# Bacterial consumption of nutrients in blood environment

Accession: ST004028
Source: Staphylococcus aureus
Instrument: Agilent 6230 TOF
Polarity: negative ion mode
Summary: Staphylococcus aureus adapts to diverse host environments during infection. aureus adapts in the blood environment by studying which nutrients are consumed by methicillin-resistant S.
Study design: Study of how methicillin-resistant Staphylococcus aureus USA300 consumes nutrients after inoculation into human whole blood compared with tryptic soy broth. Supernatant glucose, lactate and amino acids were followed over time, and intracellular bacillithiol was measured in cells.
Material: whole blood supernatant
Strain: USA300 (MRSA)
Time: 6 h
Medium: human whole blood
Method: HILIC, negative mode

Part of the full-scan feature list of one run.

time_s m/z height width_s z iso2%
304 286.952 4.5e4 44 - -
307 270.954 5.6e4 43 1 -
308 146.968 3.0e5 55 - -
308 136.885 4.0e4 28 - -
308 136.861 3.8e4 50 - -
308 217.011 3.7e4 11 - -
309 132.029 2.6e5 12 1 2
309 290.941 2.5e5 47 1 54
311 119.946 4.2e4 47 - -
316 573.318 1.8e5 45 1 -
318 328.116 2.1e5 13 1 35
318 406.132 2.0e5 14 - -
318 355.135 1.1e5 13 1 -
318 292.139 9.1e4 13 - -
319 288.945 1.5e5 39 1 -
319 522.321 6.1e4 37 1 -
319 370.914 5.8e4 22 - -
319 314.100 4.7e4 12 - -
319 209.037 4.4e4 8 - -
319 747.561 4.4e4 11 1 16
319 231.022 4.0e4 9 - -
319 147.045 3.7e4 9 - -
319 407.142 3.5e4 13 - -
319 237.955 3.4e4 11 - -
320 146.045 4.6e5 9 - -
320 392.117 5.1e4 11 - -
320 260.040 5.0e4 6 - -
320 701.190 3.6e4 8 1 49
320 539.234 3.4e4 5 - -
321 251.028 4.3e5 5 - -
321 132.867 2.3e5 9 - -
321 208.970 9.8e4 11 1 -
321 200.030 9.7e4 4 - -
321 136.862 8.7e4 9 - -
321 275.088 3.9e4 8 - -
322 134.864 2.4e5 10 - -
322 148.043 8.9e4 7 - -
322 230.013 4.9e4 7 - -
322 246.026 4.0e4 8 - -
323 248.959 5.8e5 122 1 -
323 197.962 1.6e5 47 - -
323 813.472 7.7e4 17 1 -
323 649.512 6.9e4 22 1 11
323 222.954 4.7e4 6 - -
323 286.028 4.5e4 7 - -
323 220.959 3.5e4 16 - -
323 711.219 3.4e4 10 1 -
324 142.981 5.7e5 7 1 -
324 118.050 1.1e5 6 - -
324 129.975 1.1e5 6 - -
324 237.087 1.0e5 9 1 -
324 112.041 9.7e4 9 - -
324 137.034 7.0e4 8 - -
324 425.239 7.0e4 9 1 -
324 254.026 6.0e4 4 - -
324 204.966 5.3e4 7 - -
324 409.244 3.9e4 7 1 -
324 257.061 3.8e4 6 - -
324 545.281 3.4e4 9 1 -
325 180.971 4.7e5 70 1 -
325 226.043 2.7e5 8 - -
325 505.331 2.3e5 7 1 9
325 159.076 1.9e5 7 1 -
325 459.325 1.9e5 41 1 10
325 699.476 7.8e4 28 1 18
325 745.484 6.8e4 7 1 -
325 183.040 5.8e4 8 - -
325 186.037 5.6e4 5 - -
325 295.052 5.3e4 5 - -
325 581.525 3.7e4 7 1 -
326 134.046 1.8e5 6 - -
326 180.051 1.1e5 6 - -
326 252.045 8.4e4 5 - -
326 184.058 6.5e4 5 - -
326 116.070 4.9e4 5 - -
326 155.056 4.9e4 4 1 -
326 865.518 3.7e4 6 1 19
327 248.039 2.5e5 8 - -
327 223.043 9.0e4 8 - -
328 119.035 1.7e5 17 1 -
329 216.933 7.4e4 5 1 -
365 996.820 4.8e4 82 - -
367 928.833 5.6e4 85 - -
382 723.500 5.5e4 17 1 14
386 690.877 3.5e4 85 - -
389 792.858 9.9e4 87 - -
390 588.896 1.6e5 93 1 -
390 1132.795 3.5e4 80 - -
391 520.908 1.7e5 109 1 -
392 316.946 1.3e5 135 - -
392 452.921 1.3e5 104 - -
392 724.871 1.2e5 88 - -
396 384.933 1.8e5 151 - -
396 656.883 1.4e5 92 - -
396 860.845 7.2e4 87 - -
396 1064.807 4.0e4 81 1 -
414 723.500 6.2e4 15 1 13
414 791.488 3.7e4 16 1 14
420 808.832 3.8e4 50 - -
422 740.845 4.6e4 72 1 -
426 672.857 5.5e4 85 - -
433 604.870 5.6e4 91 - -
436 536.882 5.8e4 102 - -
454 400.907 5.4e4 121 - -
456 688.831 4.1e4 106 - -
464 468.895 5.6e4 117 - -
467 756.819 3.6e4 93 - -
483 620.844 3.9e4 110 - -
485 332.920 5.5e4 120 - -
501 552.856 4.2e4 106 - -
522 949.670 4.8e4 18 - -
525 484.869 3.7e4 101 - -
531 416.881 3.7e4 111 - -
542 348.894 4.3e4 156 1 22
545 432.856 3.8e4 77 - -
549 949.668 6.2e4 15 1 21
554 296.881 3.5e4 44 - -
555 280.907 5.6e4 72 - -
556 212.920 5.0e4 53 - -
558 301.000 6.9e4 113 - -
559 364.868 4.6e4 53 - -
559 448.829 3.4e4 46 - -
563 128.958 3.1e5 67 - -
577 233.097 5.6e4 37 - -
588 196.945 1.3e5 176 - -
594 460.329 5.3e4 110 - -
602 218.934 5.3e4 24 - -
603 459.325 1.4e5 112 - -
611 330.077 6.9e4 24 1 -
612 239.016 3.5e4 10 - -
613 573.318 1.1e5 72 1 11
616 321.081 4.7e4 28 - -
622 813.469 3.4e4 71 1 21
623 98.971 8.5e4 136 - -
630 144.976 2.8e5 136 - -
630 100.967 5.7e4 108 - -
633 347.096 4.8e5 29 1 3
633 279.108 1.8e5 26 1 3
633 296.099 5.2e4 33 - -
634 233.097 8.3e4 20 1 -
637 337.076 6.1e4 17 1 -
651 364.086 7.3e4 10 - -
659 264.933 1.1e5 229 - -
659 378.102 4.7e4 9 - -
662 262.089 5.5e4 14 1 -
663 330.077 1.8e5 14 1 -
663 216.933 9.6e4 69 1 76
665 126.986 7.0e4 142 - -
669 400.908 3.4e4 107 - -
673 136.987 3.5e4 81 - -
674 132.867 4.8e4 48 - -
674 342.163 4.4e4 10 1 -
677 134.864 5.5e4 48 - -
684 180.972 6.6e5 86 - -
684 129.975 1.6e5 95 - -
685 102.956 7.3e4 113 - -
685 316.946 4.4e4 82 - -
685 86.987 3.4e4 71 - -
689 342.163 6.1e4 8 1 -
690 306.010 3.6e4 7 - -
691 331.112 8.5e4 5 - -
696 718.303 4.7e4 7 1 39
699 154.061 8.8e5 7 1 1
699 290.036 5.1e5 7 1 2
699 222.048 3.3e5 16 - -
699 268.054 2.8e5 7 1 4
699 331.112 1.5e5 6 1 3
699 239.039 1.2e5 8 1 -
699 308.133 7.4e4 6 - -
699 309.131 7.3e4 5 - -
699 223.048 4.5e4 19 - -
705 199.069 3.6e4 15 - -
706 119.035 4.8e5 127 1 -
706 267.056 1.7e5 14 - -
706 204.966 7.0e4 36 - -
706 216.058 4.5e4 14 - -
707 313.184 1.1e5 6 1 -
707 307.150 9.4e4 14 - -
707 213.084 8.8e4 15 1 -
707 299.168 7.8e4 6 1 -
708 281.072 5.0e5 14 1 3
709 234.031 6.7e4 74 - -
709 249.962 5.8e4 65 1 -
711 173.103 4.8e4 14 1 -
711 218.959 4.1e4 14 1 48
711 241.089 3.8e4 17 1 -
712 202.968 4.4e4 29 - -
713 254.960 8.2e4 32 1 21
714 145.044 3.4e4 21 - -
715 212.964 1.8e5 20 - -
715 230.074 1.7e5 13 - -
715 145.096 5.0e4 14 - -
716 248.960 1.0e6 72 - -
716 233.028 6.6e5 75 - -
717 270.955 7.3e4 28 1 93
717 325.183 3.4e4 143 1 -
718 142.981 3.9e5 27 1 -
718 140.985 1.4e5 76 1 -
718 208.972 9.4e4 22 1 -
718 216.934 3.6e4 19 - -
719 210.968 5.4e5 20 1 -
720 80.975 3.5e5 129 1 35
720 182.030 4.3e4 13 - -
720 311.167 4.2e4 144 1 -
720 155.007 4.0e4 7 - -
721 61.989 6.0e5 18 - -
721 197.962 3.8e5 18 1 1
721 146.967 1.5e5 16 - -
721 134.866 7.5e4 9 - -
721 132.867 6.6e4 11 - -
721 132.952 5.1e4 9 - -
721 159.977 3.9e4 24 - -
722 170.943 6.8e4 19 - -
722 119.946 3.9e4 10 - -
723 982.989 1.4e5 38 - -
726 160.841 1.0e5 7 1 88
727 170.862 1.5e5 5 1 -
727 158.979 1.4e5 58 - -
731 168.835 2.2e5 29 - -
731 288.935 9.5e4 36 - -
731 418.892 4.4e4 35 1 23
732 170.832 3.3e5 29 1 79
737 174.827 1.2e5 29 - -
740 372.900 4.2e4 54 1 10
741 434.870 6.3e4 33 1 11
744 174.955 4.3e5 57 - -
744 180.861 2.0e5 26 1 72
744 178.863 1.7e5 27 - -
744 304.912 1.5e5 37 - -
744 136.871 8.6e4 27 1 64
744 134.873 7.7e4 28 - -
744 184.856 5.2e4 29 - -
758 206.968 5.9e4 36 - -
758 178.973 4.8e4 28 - -
765 180.972 4.8e5 29 - -
765 154.973 3.9e5 25 1 -
765 152.977 8.2e4 28 1 -
768 230.955 3.0e5 29 1 18
768 214.960 2.6e5 23 1 13
768 204.957 1.4e5 51 - -
768 266.939 7.2e4 30 1 -
768 282.936 7.0e4 39 1 -
768 256.947 7.0e4 33 1 -
768 128.973 6.4e4 22 - -
769 188.960 1.2e5 23 - -
769 290.941 5.5e4 31 - -
769 240.954 5.0e4 26 - -
771 264.942 2.1e5 26 1 -
771 280.937 1.0e5 29 - -
771 238.943 6.2e4 28 - -
778 162.838 4.9e4 19 - -
778 254.941 3.4e4 28 - -
779 160.841 5.4e4 18 - -
781 222.951 4.8e4 35 - -
781 274.947 4.1e4 37 1 -
784 298.936 5.1e4 42 - -
882 182.030 4.2e4 164 - -
957 155.008 3.7e4 27 - -
973 96.961 1.0e5 223 - -
